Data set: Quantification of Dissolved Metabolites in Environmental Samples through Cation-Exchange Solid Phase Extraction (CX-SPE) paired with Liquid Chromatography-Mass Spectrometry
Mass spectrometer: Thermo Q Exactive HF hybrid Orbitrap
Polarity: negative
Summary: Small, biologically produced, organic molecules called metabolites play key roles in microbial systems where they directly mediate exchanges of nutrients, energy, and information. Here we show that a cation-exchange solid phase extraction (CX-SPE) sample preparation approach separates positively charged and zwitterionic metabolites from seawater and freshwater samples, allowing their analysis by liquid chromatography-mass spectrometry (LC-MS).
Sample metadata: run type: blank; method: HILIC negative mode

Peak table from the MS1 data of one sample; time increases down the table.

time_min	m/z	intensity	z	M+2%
3.50	172.070	5.6e4	-	-
3.50	217.084	4.4e4	-	-
3.50	244.120	4.4e4	-	-
3.50	164.065	4.2e4	-	-
3.50	153.030	4.1e4	-	-
3.50	119.043	4.1e4	-	-
3.50	96.044	4.1e4	-	-
3.50	103.029	3.8e4	-	-
3.50	218.068	3.7e4	-	-
3.50	202.109	3.6e4	-	-
3.52	169.069	2.5e5	-	-
3.52	108.995	3.7e4	-	-
3.53	200.173	8.2e4	-	-
3.53	87.019	6.0e4	-	-
3.53	421.169	4.9e4	-	-
3.53	386.183	4.2e4	-	-
3.53	111.008	3.9e4	-	-
3.55	188.094	1.4e5	-	-
3.55	199.073	1.3e5	-	-
3.55	230.105	1.0e5	-	-
3.55	174.067	1.0e5	-	-
3.55	211.073	9.6e4	-	-
3.55	224.093	8.5e4	-	-
3.55	223.074	8.4e4	-	-
3.55	159.030	7.7e4	-	-
3.55	242.105	7.2e4	-	-
3.55	147.056	6.8e4	-	-
3.55	121.059	6.4e4	-	-
3.55	214.109	6.4e4	-	-
3.55	170.046	6.4e4	-	-
3.55	170.072	5.8e4	-	-
3.55	176.094	5.5e4	-	-
3.55	131.061	5.5e4	-	-
3.55	257.116	5.3e4	-	-
3.55	200.057	5.2e4	-	-
3.55	134.054	4.8e4	-	-
3.55	134.046	4.7e4	-	-
3.55	160.070	4.7e4	-	-
3.55	240.089	3.8e4	-	-
3.55	225.077	3.8e4	-	-
